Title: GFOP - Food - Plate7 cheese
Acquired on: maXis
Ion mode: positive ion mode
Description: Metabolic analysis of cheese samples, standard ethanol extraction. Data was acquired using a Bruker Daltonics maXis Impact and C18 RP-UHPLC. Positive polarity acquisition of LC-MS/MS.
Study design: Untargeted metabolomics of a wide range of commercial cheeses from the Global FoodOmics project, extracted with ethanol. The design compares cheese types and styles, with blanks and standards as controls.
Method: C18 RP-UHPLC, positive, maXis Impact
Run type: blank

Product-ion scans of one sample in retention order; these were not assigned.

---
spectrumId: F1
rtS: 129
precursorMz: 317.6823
mz: [105.034,129.102,130.050,136.078,147.077,149.057,171.099,172.101,227.102,244.126]
y: [0.035,0.102,0.028,0.155,0.066,0.057,1.000,0.049,0.031,0.049]

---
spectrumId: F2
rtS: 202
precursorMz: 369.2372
mz: [58.964,70.067,127.086,155.081,169.134,175.119,197.128,226.158,257.168,354.211]
y: [0.083,0.296,0.279,0.454,1.000,0.244,0.186,0.136,0.087,0.184]

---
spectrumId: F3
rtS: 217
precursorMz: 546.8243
mz: [129.101,130.049,147.077,216.098,226.156,244.129,245.132,325.223,438.307,540.315]
y: [0.084,0.085,0.413,0.163,0.315,1.000,0.123,0.114,0.103,0.090]

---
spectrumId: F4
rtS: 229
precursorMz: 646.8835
mz: [129.102,147.076,173.129,201.122,226.156,227.103,244.129,245.130,438.310,634.428]
y: [0.048,0.216,0.086,0.062,0.098,0.055,1.000,0.121,0.044,0.074]

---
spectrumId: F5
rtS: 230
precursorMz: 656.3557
mz: [136.075,169.132,181.096,275.103,292.130,421.170,446.276,525.311,582.337,583.340]
y: [1.000,0.263,0.701,0.197,0.552,0.192,0.170,0.163,0.446,0.142]

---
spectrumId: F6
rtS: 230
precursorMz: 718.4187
mz: [169.134,185.166,197.130,213.158,226.119,244.128,310.215,504.250,524.317,612.842]
y: [0.371,0.182,0.179,0.143,0.129,1.000,0.148,0.178,0.157,0.136]

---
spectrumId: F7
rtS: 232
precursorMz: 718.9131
mz: [169.133,185.165,197.130,213.160,245.114,354.214,514.774,515.276,524.318,612.834]
y: [0.368,0.197,0.225,0.152,1.000,0.187,0.185,0.174,0.274,0.215]

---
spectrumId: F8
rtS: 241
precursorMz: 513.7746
mz: [136.076,155.082,156.078,183.151,217.134,235.145,263.139,337.223,365.220,366.216]
y: [1.000,0.260,0.547,0.186,0.637,0.302,0.182,0.255,0.239,0.230]

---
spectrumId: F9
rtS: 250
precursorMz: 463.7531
mz: [70.067,120.082,195.115,197.129,217.134,245.117,342.182,358.215,427.273,455.264]
y: [0.184,0.219,0.198,0.295,0.428,1.000,0.301,0.166,0.161,0.262]

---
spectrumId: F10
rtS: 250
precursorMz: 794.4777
mz: [226.120,340.163,453.247,454.251,538.333,566.330,567.335,679.415,680.415,794.479]
y: [0.161,0.243,0.707,0.171,0.323,0.741,0.280,0.535,0.260,1.000]

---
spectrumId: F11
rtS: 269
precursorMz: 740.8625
mz: [166.087,185.091,217.133,226.156,233.095,245.128,261.091,263.139,264.143,714.380]
y: [0.106,0.106,0.267,0.210,0.244,0.146,0.128,1.000,0.164,0.120]

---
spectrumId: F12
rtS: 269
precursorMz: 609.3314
mz: [136.075,185.166,213.088,213.160,217.135,230.114,231.116,346.176,403.197,585.341]
y: [0.160,0.189,0.177,0.152,0.103,1.000,0.132,0.099,0.119,0.095]

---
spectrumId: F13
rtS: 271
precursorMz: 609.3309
mz: [136.076,155.082,185.166,213.085,213.159,230.114,231.119,245.130,337.224,365.220]
y: [0.218,0.117,0.113,0.143,0.152,1.000,0.115,0.109,0.258,0.213]

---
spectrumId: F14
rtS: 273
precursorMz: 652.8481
mz: [173.129,183.149,201.123,213.089,217.134,230.114,231.117,245.126,300.192,613.334]
y: [0.207,0.076,0.422,0.124,0.082,1.000,0.112,0.075,0.233,0.112]

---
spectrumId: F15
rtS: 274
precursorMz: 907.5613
mz: [340.162,453.247,454.249,538.335,566.330,567.333,651.420,679.414,680.417,907.562]
y: [0.114,0.348,0.085,0.174,0.523,0.156,0.104,0.613,0.238,1.000]

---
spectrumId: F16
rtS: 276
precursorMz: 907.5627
mz: [340.162,453.247,454.248,538.336,566.330,567.334,651.418,679.414,680.417,907.562]
y: [0.134,0.456,0.102,0.229,0.629,0.184,0.123,0.741,0.265,1.000]

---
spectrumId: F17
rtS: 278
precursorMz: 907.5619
mz: [227.103,245.129,326.172,491.250,492.254,570.293,735.371,736.375,740.396,905.477]
y: [0.328,0.156,0.388,1.000,0.286,0.156,0.725,0.310,0.152,0.441]

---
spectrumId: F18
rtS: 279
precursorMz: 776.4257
mz: [230.114,245.114,246.118,296.198,331.162,455.262,583.324,584.324,626.356,725.422]
y: [0.270,1.000,0.174,0.197,0.142,0.173,0.390,0.132,0.120,0.237]

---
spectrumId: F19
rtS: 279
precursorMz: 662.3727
mz: [245.114,246.116,298.177,342.182,397.246,455.267,496.313,497.320,583.324,584.330]
y: [1.000,0.117,0.197,0.123,0.250,0.117,0.248,0.065,0.193,0.066]

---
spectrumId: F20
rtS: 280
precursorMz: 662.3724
mz: [70.066,245.114,246.117,298.176,342.180,397.244,455.264,496.313,583.321,622.028]
y: [0.109,1.000,0.149,0.190,0.154,0.265,0.096,0.223,0.168,0.109]

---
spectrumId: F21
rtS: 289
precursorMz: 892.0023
mz: [136.076,181.098,197.129,292.130,342.239,421.173,681.417,681.919,730.379,892.004]
y: [0.597,0.362,0.186,1.000,0.367,0.671,0.346,0.253,0.188,0.855]

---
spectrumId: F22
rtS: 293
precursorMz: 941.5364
mz: [136.076,181.097,292.129,421.172,441.308,730.377,730.953,731.454,825.952,941.536]
y: [0.442,0.275,0.826,0.626,0.263,0.203,0.186,0.177,0.165,1.000]

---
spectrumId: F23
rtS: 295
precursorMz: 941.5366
mz: [136.075,181.097,231.171,292.129,421.172,441.307,730.377,730.952,731.454,941.537]
y: [0.442,0.292,0.164,0.863,0.667,0.283,0.202,0.217,0.188,1.000]

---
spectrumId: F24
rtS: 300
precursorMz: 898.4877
mz: [227.104,230.114,296.198,340.188,489.239,583.325,626.352,707.409,725.421,726.424]
y: [0.583,0.342,0.354,0.332,0.740,0.715,0.387,0.382,1.000,0.403]

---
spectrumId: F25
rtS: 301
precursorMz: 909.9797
mz: [227.103,230.114,296.197,331.162,489.239,583.325,707.409,725.419,726.425,909.982]
y: [0.517,1.000,0.528,0.681,0.728,0.435,0.338,0.700,0.340,0.299]

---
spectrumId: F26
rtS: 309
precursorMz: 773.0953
mz: [199.107,200.139,227.104,228.135,249.126,342.180,455.264,475.225,583.324,638.355]
y: [0.293,1.000,0.504,0.359,0.315,0.288,0.320,0.402,0.652,0.342]

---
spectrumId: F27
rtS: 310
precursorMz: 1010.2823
mz: [120.081,187.108,323.172,392.194,395.228,410.204,491.262,526.271,640.366,641.371]
y: [0.161,0.145,0.453,0.597,0.174,0.297,0.370,0.176,1.000,0.391]

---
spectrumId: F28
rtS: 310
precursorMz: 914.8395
mz: [227.102,326.173,340.161,453.248,455.269,475.221,476.229,583.325,584.330,653.359]
y: [0.430,0.425,0.301,0.390,0.324,1.000,0.307,0.834,0.318,0.748]

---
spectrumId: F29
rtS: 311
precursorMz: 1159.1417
mz: [227.103,326.171,475.222,476.225,583.325,584.330,865.476,1032.607,1057.542,1058.541]
y: [0.293,0.343,1.000,0.213,0.360,0.146,0.126,0.149,0.504,0.315]

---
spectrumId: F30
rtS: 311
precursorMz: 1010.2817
mz: [120.081,187.108,323.172,392.193,395.228,410.203,491.261,640.367,641.369,821.418]
y: [0.217,0.168,0.448,0.613,0.185,0.388,0.342,1.000,0.369,0.181]
